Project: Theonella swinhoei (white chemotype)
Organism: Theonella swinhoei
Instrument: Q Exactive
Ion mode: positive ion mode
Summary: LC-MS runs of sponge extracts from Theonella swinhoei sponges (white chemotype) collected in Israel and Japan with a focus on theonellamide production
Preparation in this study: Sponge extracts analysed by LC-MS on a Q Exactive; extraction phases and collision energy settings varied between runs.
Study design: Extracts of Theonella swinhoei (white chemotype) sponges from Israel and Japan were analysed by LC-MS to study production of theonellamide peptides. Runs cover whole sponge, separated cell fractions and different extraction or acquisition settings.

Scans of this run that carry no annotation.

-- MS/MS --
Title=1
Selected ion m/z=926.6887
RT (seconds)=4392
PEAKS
#1 157.122,47
#2 159.138,10
#3 175.133,100
#4 176.136,8
#5 233.174,35
#6 264.066,8
#7 285.010,7
#8 291.217,8
#9 299.061,8
#10 309.227,7
#11 359.026,9
#12 367.268,8

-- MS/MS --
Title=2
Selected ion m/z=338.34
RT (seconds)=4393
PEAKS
#1 97.102,5
#2 101.060,6
#3 101.096,5
#4 175.026,5
#5 178.985,5
#6 191.021,5
#7 208.883,11
#8 218.867,10
#9 221.031,6
#10 226.894,13
#11 236.878,84
#12 237.879,7
#13 238.878,7
#14 252.872,5
#15 253.880,18
#16 254.888,100
#17 255.889,8
#18 256.889,11
#19 264.873,7
#20 280.867,7
#21 295.927,33
#22 296.933,8

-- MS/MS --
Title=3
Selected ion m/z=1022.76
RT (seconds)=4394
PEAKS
#1 149.045,9
#2 157.122,49
#3 159.138,6
#4 167.056,17
#5 175.133,100
#6 176.136,7
#7 225.043,20
#8 233.174,29
#9 239.095,7
#10 264.064,23
#11 285.010,14
#12 299.061,34
#13 300.060,5
#14 355.070,15
#15 359.027,28
#16 418.995,16
#17 460.952,5
#18 546.952,4
#19 555.757,4
#20 752.836,5

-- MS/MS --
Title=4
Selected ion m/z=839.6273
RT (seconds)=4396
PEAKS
#1 117.091,100
#2 118.095,7
#3 149.023,7
#4 157.122,35
#5 159.138,8
#6 175.133,68
#7 176.136,5
#8 227.200,11
#9 233.174,24
#10 563.376,6
#11 795.547,6

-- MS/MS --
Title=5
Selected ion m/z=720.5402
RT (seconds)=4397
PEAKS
#1 157.122,40
#2 159.138,10
#3 173.117,7
#4 175.133,100
#5 176.137,7
#6 233.175,50
#7 247.206,23
#8 251.185,7
#9 283.263,6
#10 291.230,20
#11 309.227,8
#12 367.268,10
#13 389.251,6
#14 425.310,7
#15 447.292,11
#16 460.951,7
#17 495.266,13
#18 505.333,9
#19 551.329,7
#20 563.376,10
#21 621.417,9
#22 679.462,10

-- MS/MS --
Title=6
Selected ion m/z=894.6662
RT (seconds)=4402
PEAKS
#1 223.063,10
#2 225.043,16
#3 233.175,100
#4 234.178,13
#5 239.095,10
#6 264.065,19
#7 285.009,24
#8 291.216,25
#9 299.061,40
#10 300.062,13
#11 309.227,11
#12 344.976,13
#13 349.257,11
#14 355.070,30
#15 356.070,14
#16 359.028,31
#17 360.028,12
#18 361.026,11
#19 367.269,11
#20 418.994,16
#21 425.311,10
#22 534.971,11

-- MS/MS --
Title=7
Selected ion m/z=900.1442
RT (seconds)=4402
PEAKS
#1 133.086,6
#2 149.023,7
#3 157.122,50
#4 159.138,11
#5 173.117,5
#6 175.133,100
#7 176.136,9
#8 233.175,34
#9 234.179,6
#10 264.065,8
#11 291.216,6
#12 309.228,5
#13 367.268,7
#14 447.291,6
#15 505.334,9
#16 563.375,9
#17 621.414,13
#18 679.458,13
#19 737.507,10
#20 795.543,10
#21 796.543,7
#22 853.583,11

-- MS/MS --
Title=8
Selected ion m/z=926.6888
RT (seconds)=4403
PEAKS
#1 157.122,56
#2 159.138,14
#3 167.055,7
#4 175.133,100
#5 176.136,8
#6 233.174,39
#7 264.065,7
#8 285.008,10
#9 291.216,7
#10 299.061,14
#11 309.225,7
#12 359.027,8
#13 360.027,7

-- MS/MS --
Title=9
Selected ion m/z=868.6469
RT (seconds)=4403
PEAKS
#1 149.023,14
#2 157.122,56
#3 158.125,7
#4 159.138,11
#5 175.133,100
#6 176.136,8
#7 233.174,41
#8 251.186,7
#9 291.217,8
#10 309.227,8
#11 367.267,7

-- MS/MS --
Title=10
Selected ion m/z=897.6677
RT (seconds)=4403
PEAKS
#1 157.122,50
#2 159.137,13
#3 173.117,6
#4 175.133,100
#5 176.137,10
#6 233.175,37
#7 285.010,7
#8 291.216,7
#9 359.026,7
#10 367.269,6

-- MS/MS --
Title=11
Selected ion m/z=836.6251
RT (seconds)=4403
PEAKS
#1 173.117,7
#2 175.133,100
#3 176.136,9
#4 215.164,6
#5 225.043,6
#6 233.175,54
#7 234.178,7
#8 264.065,8
#9 285.009,12
#10 291.216,14
#11 299.061,14
#12 301.059,6
#13 309.226,6
#14 344.976,6
#15 355.070,10
#16 356.069,6
#17 357.068,6
#18 359.027,11
#19 367.268,9
#20 418.994,7
#21 425.311,6
#22 534.970,6

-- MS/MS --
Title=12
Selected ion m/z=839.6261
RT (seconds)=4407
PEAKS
#1 116.079,6
#2 117.091,100
#3 118.094,8
#4 157.122,31
#5 159.138,6
#6 173.117,4
#7 175.133,61
#8 176.136,7
#9 227.200,6
#10 233.175,25
#11 309.226,5
#12 367.268,4

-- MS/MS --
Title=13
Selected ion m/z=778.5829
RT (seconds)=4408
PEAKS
#1 173.117,7
#2 175.133,100
#3 176.136,10
#4 227.200,12
#5 233.175,55
#6 234.178,7
#7 251.185,6
#8 255.231,10
#9 264.065,6
#10 285.009,9
#11 291.216,15
#12 299.061,13
#13 309.227,7
#14 355.069,12
#15 359.027,10
#16 367.268,8
#17 447.292,6
#18 505.334,7
#19 563.377,7
#20 621.416,6
#21 679.459,8
#22 737.501,9

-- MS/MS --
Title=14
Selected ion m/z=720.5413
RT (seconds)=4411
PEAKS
#1 149.023,8
#2 157.122,40
#3 159.138,10
#4 175.133,100
#5 176.136,9
#6 184.073,10
#7 227.200,7
#8 233.174,51
#9 247.206,29
#10 264.065,7
#11 283.263,8
#12 291.235,25
#13 309.227,9
#14 367.269,8
#15 389.250,8
#16 447.292,14
#17 495.266,18
#18 505.335,15
#19 551.330,10
#20 563.376,14
#21 621.416,16
#22 679.460,15

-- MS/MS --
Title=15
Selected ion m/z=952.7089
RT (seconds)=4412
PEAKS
#1 225.042,14
#2 233.175,100
#3 233.196,7
#4 234.178,7
#5 285.010,24
#6 291.216,25
#7 299.061,35
#8 300.064,7
#9 309.226,16
#10 355.069,29
#11 356.071,8
#12 359.027,24
#13 361.026,7
#14 367.268,16
#15 418.993,13
#16 425.312,6
#17 505.330,8
#18 679.457,6
#19 737.501,6
#20 795.541,6
#21 853.585,16
#22 911.624,16

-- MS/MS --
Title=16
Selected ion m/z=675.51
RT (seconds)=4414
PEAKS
#1 227.200,67
#2 228.204,41
#3 232.113,14
#4 233.174,100
#5 234.178,16
#6 251.185,13
#7 264.065,12
#8 291.216,25
#9 299.062,23
#10 309.227,16
#11 318.791,12
#12 336.802,12
#13 355.069,14
#14 356.068,12
#15 367.268,12
#16 381.800,14
#17 418.994,13
#18 425.309,12
#19 425.736,17
#20 452.725,26
#21 453.727,17
#22 675.501,14

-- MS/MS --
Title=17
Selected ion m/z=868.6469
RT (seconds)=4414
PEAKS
#1 149.023,20
#2 157.122,53
#3 159.138,14
#4 175.133,100
#5 176.136,6
#6 215.165,4
#7 233.175,30
#8 291.215,4
#9 447.292,5
#10 737.502,11

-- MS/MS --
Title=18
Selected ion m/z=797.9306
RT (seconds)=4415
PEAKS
#1 167.034,42
#2 174.072,9
#3 175.133,100
#4 176.136,9
#5 227.200,39
#6 233.174,50
#7 234.178,8
#8 251.185,7
#9 264.065,17
#10 291.216,14
#11 299.061,7
#12 304.097,8
#13 362.138,13
#14 367.269,8
#15 420.179,9
#16 447.293,12
#17 505.334,12
#18 563.378,12
#19 621.419,15
#20 679.460,17
#21 737.504,17
#22 795.544,89

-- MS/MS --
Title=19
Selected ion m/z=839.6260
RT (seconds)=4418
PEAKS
#1 117.091,100
#2 118.095,7
#3 157.122,33
#4 159.138,7
#5 175.133,56
#6 176.136,5
#7 227.200,6
#8 233.174,19
#9 309.226,4
#10 505.334,6
#11 563.375,7
#12 621.419,6
#13 679.464,5
#14 737.504,8
#15 795.542,5

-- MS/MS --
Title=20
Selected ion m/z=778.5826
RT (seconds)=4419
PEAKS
#1 175.133,100
#2 176.136,9
#3 227.200,15
#4 233.174,51
#5 234.178,7
#6 251.185,8
#7 255.231,13
#8 285.009,9
#9 291.216,13
#10 299.061,14
#11 300.061,7
#12 355.069,13
#13 356.070,7
#14 359.028,13
#15 367.269,8
#16 389.250,8
#17 447.292,11
#18 505.334,13
#19 563.375,12
#20 621.418,14
#21 679.460,16
#22 737.500,14

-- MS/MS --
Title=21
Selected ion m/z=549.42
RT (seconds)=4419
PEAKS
#1 157.122,47
#2 159.138,9
#3 175.133,100
#4 176.136,11
#5 177.112,19
#6 221.961,53
#7 233.175,41
#8 239.972,34
#9 251.185,9
#10 266.958,47
#11 291.216,9
#12 299.061,13
#13 309.228,12
#14 336.802,9
#15 355.068,9
#16 359.028,11
#17 363.788,10
#18 381.800,16
#19 408.788,15
#20 426.797,31
#21 427.800,9
#22 547.342,20

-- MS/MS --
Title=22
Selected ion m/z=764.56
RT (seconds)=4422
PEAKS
#1 227.201,23
#2 232.114,35
#3 233.174,100
#4 234.178,16
#5 247.206,41
#6 255.230,18
#7 261.135,30
#8 283.262,18
#9 291.230,51
#10 299.061,33
#11 300.062,19
#12 301.059,19
#13 309.226,15
#14 355.069,17
#15 356.069,15
#16 359.028,18
#17 361.025,17
#18 423.188,15
#19 505.333,15
#20 539.273,20
#21 563.374,15
#22 621.418,16

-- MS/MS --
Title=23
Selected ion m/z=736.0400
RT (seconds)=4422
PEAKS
#1 203.093,11
#2 215.164,4
#3 227.200,29
#4 231.158,4
#5 232.113,10
#6 233.174,100
#7 234.178,13
#8 251.185,12
#9 255.232,18
#10 261.135,4
#11 291.216,19
#12 309.226,14
#13 349.259,10
#14 367.270,17
#15 389.248,8
#16 425.309,7
#17 447.291,8
#18 505.333,9
#19 563.374,10
#20 621.421,4
#21 679.460,10

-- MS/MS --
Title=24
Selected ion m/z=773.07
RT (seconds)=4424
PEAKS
#1 223.064,16
#2 225.042,17
#3 233.174,100
#4 234.178,12
#5 239.095,11
#6 251.185,14
#7 264.065,12
#8 285.009,45
#9 291.216,25
#10 299.061,60
#11 300.062,13
#12 309.226,15
#13 355.069,87
#14 356.070,23
#15 359.028,71
#16 360.028,16
#17 362.139,11
#18 367.267,14
#19 383.203,18
#20 425.309,14
#21 679.460,10
#22 771.487,47

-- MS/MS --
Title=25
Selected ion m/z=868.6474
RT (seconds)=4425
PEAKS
#1 149.023,11
#2 157.122,59
#3 158.126,8
#4 159.138,15
#5 173.118,6
#6 175.133,100
#7 176.136,11
#8 233.175,38
#9 234.177,6
#10 251.184,8
#11 291.216,8
#12 367.267,7
#13 447.291,8
#14 505.332,6
#15 563.375,8
#16 621.416,9
#17 679.458,8
#18 737.502,9
#19 795.539,8

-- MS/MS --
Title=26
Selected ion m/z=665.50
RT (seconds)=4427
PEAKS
#1 225.043,15
#2 227.200,7
#3 233.174,25
#4 239.095,13
#5 285.009,19
#6 291.216,7
#7 299.061,12
#8 309.227,5
#9 324.985,6
#10 341.017,8
#11 342.996,6
#12 355.069,11
#13 359.028,100
#14 367.269,6
#15 389.251,5
#16 418.995,5
#17 439.203,6
#18 447.292,5
#19 495.265,15
#20 496.269,8
#21 563.378,5
#22 621.417,6

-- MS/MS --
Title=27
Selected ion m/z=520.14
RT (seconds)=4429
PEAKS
#1 149.045,22
#2 167.055,16
#3 177.112,15
#4 223.063,11
#5 225.043,17
#6 239.095,7
#7 281.050,10
#8 283.027,4
#9 299.061,100
#10 300.062,32
#11 301.059,18
#12 344.976,25
#13 345.977,8
#14 346.974,5
#15 359.027,11
#16 415.037,5

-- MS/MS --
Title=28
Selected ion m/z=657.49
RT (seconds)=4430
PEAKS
#1 223.064,12
#2 225.043,14
#3 227.200,79
#4 233.175,100
#5 234.178,14
#6 251.185,17
#7 285.010,14
#8 291.216,22
#9 299.061,31
#10 301.058,13
#11 309.228,20
#12 344.975,18
#13 355.069,19
#14 359.028,22
#15 367.268,18
#16 389.251,13
#17 415.035,13
#18 418.995,14
#19 447.292,20
#20 505.335,17
#21 563.377,17
#22 621.415,14

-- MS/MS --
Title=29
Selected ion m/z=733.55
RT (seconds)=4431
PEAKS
#1 203.093,4
#2 215.164,13
#3 225.042,6
#4 231.158,6
#5 232.112,6
#6 233.174,100
#7 234.179,12
#8 251.184,17
#9 285.011,5
#10 291.216,26
#11 299.061,16
#12 309.228,8
#13 349.257,8
#14 355.068,15
#15 359.026,5
#16 367.269,5
#17 447.285,5
#18 461.947,4
#19 563.373,14
#20 621.416,5
#21 679.459,8
#22 733.542,16

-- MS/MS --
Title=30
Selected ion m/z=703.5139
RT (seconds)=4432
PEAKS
#1 149.023,9
#2 157.122,41
#3 159.138,10
#4 175.133,100
#5 176.136,11
#6 227.200,11
#7 233.175,45
#8 285.009,14
#9 291.215,10
#10 299.061,18
#11 355.069,15
#12 356.070,8
#13 359.028,15
#14 389.250,18
#15 447.293,20
#16 495.266,13
#17 505.333,21
#18 563.377,21
#19 621.418,23
#20 679.459,27
#21 680.462,11
#22 701.390,25

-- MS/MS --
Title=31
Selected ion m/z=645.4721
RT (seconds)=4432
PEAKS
#1 157.122,50
#2 159.138,11
#3 174.072,14
#4 175.133,100
#5 176.136,11
#6 233.174,40
#7 253.141,53
#8 254.144,13
#9 301.141,11
#10 347.176,14
#11 381.799,11
#12 389.249,17
#13 413.266,31
#14 414.269,13
#15 425.734,21
#16 426.797,20
#17 441.292,27
#18 447.295,19
#19 452.721,12
#20 505.331,18
#21 563.374,19
#22 621.418,20

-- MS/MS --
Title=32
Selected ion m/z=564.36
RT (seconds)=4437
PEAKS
#1 173.079,5
#2 175.097,6
#3 175.133,10
#4 177.112,39
#5 178.116,5
#6 282.279,4
#7 299.061,9
#8 389.806,11
#9 403.784,8
#10 405.821,9
#11 407.817,67
#12 408.787,5
#13 413.266,17
#14 414.269,4
#15 423.833,16
#16 425.827,100
#17 426.798,10
#18 443.838,27
#19 463.805,13
#20 479.822,18
#21 481.816,100
#22 482.817,9

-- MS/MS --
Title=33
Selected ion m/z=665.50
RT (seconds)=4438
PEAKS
#1 225.043,14
#2 227.200,5
#3 233.174,20
#4 239.095,14
#5 285.009,19
#6 291.216,5
#7 299.061,14
#8 324.986,5
#9 341.017,8
#10 342.996,6
#11 355.070,11
#12 359.028,100
#13 367.267,5
#14 389.251,6
#15 439.204,5
#16 447.292,9
#17 495.266,14
#18 496.268,7
#19 505.333,7
#20 563.375,6
#21 621.418,6
#22 663.455,7

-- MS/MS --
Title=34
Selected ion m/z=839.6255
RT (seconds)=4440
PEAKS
#1 116.079,5
#2 117.091,100
#3 118.095,7
#4 157.122,32
#5 159.138,7
#6 175.133,65
#7 176.136,6
#8 227.200,9
#9 233.174,25
#10 367.269,5
#11 389.251,5
#12 447.291,11
#13 505.334,13
#14 563.377,11
#15 621.418,15
#16 679.461,14
#17 737.505,15
#18 795.545,11

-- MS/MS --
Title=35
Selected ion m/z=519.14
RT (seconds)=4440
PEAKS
#1 149.045,20
#2 167.055,14
#3 177.112,7
#4 223.063,7
#5 225.043,10
#6 239.095,8
#7 281.050,10
#8 283.027,4
#9 299.061,100
#10 300.062,25
#11 301.059,13
#12 344.976,25
#13 345.976,8
#14 346.974,4
#15 359.028,10
#16 415.036,5

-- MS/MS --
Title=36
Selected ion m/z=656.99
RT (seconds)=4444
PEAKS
#1 215.164,10
#2 223.065,7
#3 225.042,10
#4 227.200,65
#5 233.174,100
#6 234.178,11
#7 239.094,7
#8 251.186,9
#9 291.216,23
#10 299.061,25
#11 309.226,10
#12 344.977,18
#13 355.069,25
#14 357.067,10
#15 359.028,11
#16 367.270,17
#17 415.037,8
#18 425.312,7
#19 447.291,6
#20 505.332,7
#21 621.414,7
#22 655.361,19

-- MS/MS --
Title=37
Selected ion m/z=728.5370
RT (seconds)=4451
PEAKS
#1 157.122,42
#2 174.072,30
#3 175.070,14
#4 175.133,100
#5 203.092,22
#6 225.042,19
#7 232.114,18
#8 233.174,45
#9 264.065,20
#10 285.010,21
#11 299.062,30
#12 344.977,13
#13 355.070,23
#14 359.028,26
#15 389.251,31
#16 418.993,22
#17 447.294,32
#18 448.297,13
#19 505.334,35
#20 563.375,31
#21 621.418,27
#22 679.458,28

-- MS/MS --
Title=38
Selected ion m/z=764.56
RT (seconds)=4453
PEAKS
#1 227.200,12
#2 233.175,100
#3 234.178,13
#4 247.205,28
#5 251.184,15
#6 255.231,12
#7 283.262,14
#8 291.230,21
#9 299.061,12
#10 309.226,17
#11 355.068,10
#12 359.027,14
#13 367.268,13
#14 393.298,20
#15 438.286,14
#16 447.291,14
#17 496.328,11
#18 505.333,12
#19 563.374,11
#20 621.416,16
#21 679.458,18
#22 737.501,20

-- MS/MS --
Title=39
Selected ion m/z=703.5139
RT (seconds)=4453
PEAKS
#1 149.023,12
#2 157.122,43
#3 174.072,13
#4 175.133,100
#5 227.200,12
#6 233.174,46
#7 285.009,21
#8 299.061,22
#9 312.325,13
#10 355.070,18
#11 356.071,13
#12 357.066,11
#13 359.027,17
#14 389.250,23
#15 447.292,26
#16 495.266,11
#17 505.334,31
#18 563.376,28
#19 621.418,25
#20 679.460,34
#21 680.464,12
#22 701.389,46

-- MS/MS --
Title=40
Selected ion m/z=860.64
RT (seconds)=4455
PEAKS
#1 157.122,53
#2 159.138,10
#3 167.055,11
#4 175.133,100
#5 176.136,9
#6 225.042,12
#7 233.174,35
#8 285.009,18
#9 299.061,24
#10 355.069,12
#11 359.028,23
#12 389.250,11
#13 447.293,13
#14 505.332,15
#15 563.376,14
#16 621.420,13
#17 679.459,22
#18 737.501,14
#19 738.505,9
#20 795.544,21
#21 853.587,23
#22 854.588,12

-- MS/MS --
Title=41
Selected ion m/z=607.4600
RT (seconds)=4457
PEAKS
#1 175.133,100
#2 176.136,11
#3 177.112,38
#4 203.093,8
#5 223.064,9
#6 225.042,10
#7 233.174,43
#8 239.095,7
#9 285.009,53
#10 291.216,9
#11 299.061,18
#12 309.227,8
#13 355.070,54
#14 359.027,31
#15 367.270,10
#16 381.800,8
#17 389.250,8
#18 426.796,17
#19 447.294,13
#20 505.334,8
#21 563.377,10
#22 605.375,11

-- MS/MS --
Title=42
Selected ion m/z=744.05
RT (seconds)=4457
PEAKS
#1 225.043,20
#2 233.174,32
#3 239.095,18
#4 281.051,10
#5 285.009,42
#6 286.009,14
#7 287.007,10
#8 291.216,8
#9 299.061,100
#10 300.062,53
#11 301.059,36
#12 344.975,23
#13 345.976,12
#14 346.974,11
#15 355.069,40
#16 356.070,16
#17 357.068,10
#18 359.028,52
#19 360.028,32
#20 361.026,24
#21 679.459,8
#22 737.502,9

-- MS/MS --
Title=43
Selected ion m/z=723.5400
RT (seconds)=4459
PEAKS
#1 215.164,12
#2 227.200,11
#3 233.175,100
#4 234.179,13
#5 247.206,10
#6 251.185,11
#7 291.217,20
#8 299.061,11
#9 309.227,14
#10 331.210,9
#11 349.257,10
#12 367.269,24
#13 389.251,23
#14 425.311,16
#15 447.294,28
#16 495.266,10
#17 505.336,25
#18 563.377,24
#19 621.418,31
#20 679.460,32
#21 680.469,10
#22 721.471,19

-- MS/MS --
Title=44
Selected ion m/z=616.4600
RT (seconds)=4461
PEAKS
#1 173.072,4
#2 174.072,7
#3 175.133,87
#4 176.136,8
#5 177.112,5
#6 203.092,5
#7 227.200,16
#8 232.113,5
#9 233.174,35
#10 234.179,4
#11 283.263,5
#12 287.008,5
#13 291.216,6
#14 299.060,4
#15 313.274,8
#16 341.304,6
#17 356.069,5
#18 357.067,5
#19 358.068,5
#20 367.268,4
#21 579.533,5
#22 614.344,100

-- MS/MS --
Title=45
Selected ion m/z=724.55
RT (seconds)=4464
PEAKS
#1 199.169,12
#2 227.199,13
#3 233.174,100
#4 234.178,14
#5 247.205,15
#6 251.185,14
#7 291.217,15
#8 291.229,13
#9 309.226,21
#10 313.197,12
#11 349.256,12
#12 367.269,27
#13 389.250,45
#14 425.310,14
#15 447.292,44
#16 505.333,40
#17 563.376,44
#18 564.376,13
#19 621.417,42
#20 622.422,12
#21 679.459,39
#22 680.463,14

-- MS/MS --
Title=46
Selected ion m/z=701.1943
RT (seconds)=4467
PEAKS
#1 149.023,11
#2 157.122,44
#3 159.138,10
#4 175.133,100
#5 223.063,11
#6 227.201,20
#7 233.175,52
#8 285.009,31
#9 291.216,13
#10 299.062,33
#11 312.326,11
#12 355.069,31
#13 356.069,15
#14 359.028,25
#15 360.029,10
#16 389.249,10
#17 447.291,13
#18 505.334,16
#19 563.375,15
#20 621.417,17
#21 679.460,15
#22 699.477,99

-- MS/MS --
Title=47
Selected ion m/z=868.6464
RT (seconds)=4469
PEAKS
#1 130.159,5
#2 149.023,6
#3 157.122,42
#4 159.138,13
#5 175.133,100
#6 176.136,8
#7 233.174,30
#8 251.184,6
#9 291.216,6
#10 299.061,6
#11 309.227,6
#12 389.249,7
#13 447.290,7
#14 505.335,7
#15 563.376,10
#16 621.415,10
#17 679.460,9
#18 737.501,8
#19 795.543,9
#20 853.583,9

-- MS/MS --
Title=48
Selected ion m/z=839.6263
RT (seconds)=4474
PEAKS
#1 116.079,4
#2 117.091,100
#3 118.095,6
#4 157.122,34
#5 159.138,7
#6 175.133,64
#7 176.136,7
#8 227.200,7
#9 233.174,23
#10 251.185,4
#11 291.216,5
#12 367.268,5
#13 447.292,6
#14 505.336,7
#15 563.376,6
#16 621.418,6
#17 679.459,6
#18 737.499,7
#19 795.541,9

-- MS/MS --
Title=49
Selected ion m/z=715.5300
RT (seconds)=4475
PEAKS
#1 215.164,9
#2 227.200,100
#3 228.203,10
#4 233.175,79
#5 234.178,11
#6 251.185,13
#7 283.262,9
#8 285.010,9
#9 291.216,16
#10 299.062,13
#11 309.229,10
#12 349.257,8
#13 355.068,14
#14 359.027,12
#15 367.268,12
#16 389.249,9
#17 425.310,9
#18 447.291,12
#19 505.334,12
#20 563.377,11
#21 621.417,11
#22 679.459,10

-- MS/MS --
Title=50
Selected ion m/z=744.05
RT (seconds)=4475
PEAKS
#1 225.043,22
#2 233.174,76
#3 239.095,24
#4 285.009,47
#5 291.216,22
#6 299.061,100
#7 300.062,43
#8 301.059,29
#9 344.977,22
#10 355.069,56
#11 356.069,19
#12 359.028,56
#13 360.029,30
#14 361.025,22
#15 389.250,24
#16 447.292,31
#17 505.333,34
#18 563.375,31
#19 621.419,33
#20 679.461,36
#21 737.503,39
#22 738.509,16

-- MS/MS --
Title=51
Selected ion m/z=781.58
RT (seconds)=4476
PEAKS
#1 215.164,15
#2 227.201,10
#3 233.175,100
#4 234.178,15
#5 251.186,15
#6 255.231,8
#7 291.216,29
#8 309.228,18
#9 349.259,10
#10 367.269,18
#11 389.250,14
#12 393.296,18
#13 407.301,7
#14 413.267,11
#15 425.309,16
#16 447.293,19
#17 505.335,15
#18 563.375,17
#19 621.420,16
#20 679.460,16
#21 737.503,17
#22 779.512,9

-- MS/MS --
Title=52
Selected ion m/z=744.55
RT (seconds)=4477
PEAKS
#1 225.042,24
#2 233.175,28
#3 239.094,16
#4 285.009,64
#5 286.010,17
#6 287.007,15
#7 299.061,100
#8 300.062,64
#9 301.059,40
#10 302.059,12
#11 344.975,24
#12 345.978,16
#13 346.973,13
#14 355.069,65
#15 356.071,30
#16 357.068,14
#17 359.029,67
#18 360.029,37
#19 361.025,33
#20 447.291,15
#21 563.376,14
#22 737.496,20

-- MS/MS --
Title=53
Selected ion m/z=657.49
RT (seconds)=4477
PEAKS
#1 215.163,15
#2 225.042,20
#3 227.200,100
#4 228.203,17
#5 233.175,90
#6 234.178,16
#7 251.185,23
#8 291.216,24
#9 299.061,41
#10 312.126,33
#11 355.069,23
#12 359.028,25
#13 367.268,22
#14 389.249,21
#15 415.037,17
#16 418.993,22
#17 447.291,20
#18 453.730,19
#19 505.334,18
#20 563.376,17
#21 621.418,18
#22 655.361,21

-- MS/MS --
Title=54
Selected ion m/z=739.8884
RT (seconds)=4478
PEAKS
#1 157.122,11
#2 167.055,29
#3 175.133,31
#4 225.043,14
#5 233.174,16
#6 239.095,20
#7 281.050,6
#8 285.009,14
#9 299.061,100
#10 300.062,19
#11 342.997,5
#12 344.976,24
#13 355.069,7
#14 359.028,46
#15 360.028,11
#16 415.036,7
#17 447.293,6
#18 505.334,7
#19 563.377,8
#20 621.418,8
#21 679.460,8
#22 737.502,52

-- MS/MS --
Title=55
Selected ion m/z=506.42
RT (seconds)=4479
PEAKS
#1 144.175,15
#2 149.023,100
#3 149.043,14
#4 165.091,34
#5 167.034,13
#6 167.055,19
#7 177.089,13
#8 177.112,15
#9 209.117,13
#10 299.061,43
#11 300.062,24
#12 301.060,20
#13 344.977,11
#14 359.028,29
#15 360.029,11
#16 400.985,12
#17 418.994,42
#18 419.994,19
#19 420.807,39
#20 420.991,15
#21 422.803,10
#22 426.798,12

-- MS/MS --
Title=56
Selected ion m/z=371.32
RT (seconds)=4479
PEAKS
#1 266.998,4
#2 268.978,13
#3 285.009,100
#4 286.009,27
#5 287.007,18
#6 299.061,9
#7 355.069,21
#8 356.070,7
#9 357.068,5

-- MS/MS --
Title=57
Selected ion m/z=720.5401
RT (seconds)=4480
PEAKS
#1 149.023,7
#2 157.122,39
#3 159.138,10
#4 175.133,100
#5 176.136,9
#6 184.073,7
#7 233.174,50
#8 247.205,18
#9 251.185,7
#10 291.230,13
#11 309.226,6
#12 331.211,6
#13 367.269,7
#14 389.250,17
#15 447.292,24
#16 505.335,23
#17 563.376,25
#18 564.379,7
#19 621.418,27
#20 622.421,8
#21 679.459,28
#22 680.464,10

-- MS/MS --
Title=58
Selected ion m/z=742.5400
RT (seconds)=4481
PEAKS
#1 225.043,16
#2 233.175,13
#3 239.095,18
#4 281.050,12
#5 285.009,29
#6 286.009,7
#7 299.061,100
#8 300.062,32
#9 301.059,16
#10 344.975,23
#11 345.976,8
#12 355.069,28
#13 356.070,8
#14 359.028,52
#15 360.028,21
#16 361.026,11
#17 415.036,9
#18 447.292,8
#19 505.335,7
#20 563.375,8
#21 679.459,8
#22 737.502,9

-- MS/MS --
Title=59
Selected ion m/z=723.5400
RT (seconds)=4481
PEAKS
#1 215.164,12
#2 227.200,12
#3 233.175,100
#4 234.178,15
#5 247.205,17
#6 251.185,15
#7 291.213,25
#8 309.227,21
#9 313.197,10
#10 331.208,11
#11 367.268,24
#12 389.250,32
#13 425.312,13
#14 447.293,44
#15 495.263,10
#16 505.334,36
#17 563.376,36
#18 621.419,33
#19 622.420,12
#20 679.458,41
#21 680.465,13
#22 721.471,32

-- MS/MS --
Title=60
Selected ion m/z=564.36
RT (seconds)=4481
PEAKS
#1 172.094,18
#2 173.078,5
#3 175.096,4
#4 175.133,7
#5 177.112,26
#6 299.060,5
#7 301.141,5
#8 389.806,13
#9 403.785,8
#10 405.823,10
#11 407.817,70
#12 413.266,22
#13 414.268,8
#14 423.833,14
#15 425.827,95
#16 426.829,4
#17 436.820,5
#18 443.838,23
#19 463.805,14
#20 479.822,14
#21 481.816,100
#22 482.819,7
